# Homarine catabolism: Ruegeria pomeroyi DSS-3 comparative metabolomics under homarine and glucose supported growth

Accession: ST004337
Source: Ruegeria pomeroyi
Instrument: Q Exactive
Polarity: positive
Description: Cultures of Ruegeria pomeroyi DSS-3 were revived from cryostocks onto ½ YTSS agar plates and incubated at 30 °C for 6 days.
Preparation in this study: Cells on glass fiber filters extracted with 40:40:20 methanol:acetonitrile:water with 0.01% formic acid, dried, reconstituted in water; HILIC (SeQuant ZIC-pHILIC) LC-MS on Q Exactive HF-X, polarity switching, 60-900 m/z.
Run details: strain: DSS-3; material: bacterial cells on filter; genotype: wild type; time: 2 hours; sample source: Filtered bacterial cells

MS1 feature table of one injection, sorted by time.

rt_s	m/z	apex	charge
90	348.216	1.4e5	-
90	630.296	1.4e5	-
90	410.228	1.4e5	-
90	336.202	1.0e5	-
90	330.207	9.3e4	-
90	271.169	9.1e4	-
90	532.261	8.7e4	-
90	299.164	8.5e4	-
90	237.185	8.2e4	-
90	275.128	8.1e4	-
90	502.359	7.2e4	-
90	259.170	6.8e4	-
90	356.264	6.7e4	-
90	334.238	6.3e4	-
90	289.144	4.8e4	-
90	399.278	4.8e4	-
91	352.197	1.9e5	-
91	396.223	1.3e5	-
91	228.150	1.3e5	-
91	382.207	1.3e5	-
91	327.257	1.0e5	-
91	285.185	9.4e4	-
91	474.327	8.8e4	-
91	190.050	8.7e4	-
91	376.214	8.6e4	-
91	101.060	8.4e4	-
91	315.159	8.1e4	-
91	112.051	7.6e4	-
91	356.192	6.8e4	-
91	468.243	6.7e4	-
91	406.208	6.4e4	-
91	318.155	6.4e4	-
91	235.169	6.3e4	-
91	362.181	6.1e4	-
91	322.201	6.0e4	-
91	458.295	5.6e4	-
91	193.159	5.0e4	-
91	352.269	4.4e4	-
92	323.178	1.0e5	-
92	346.202	8.8e4	-
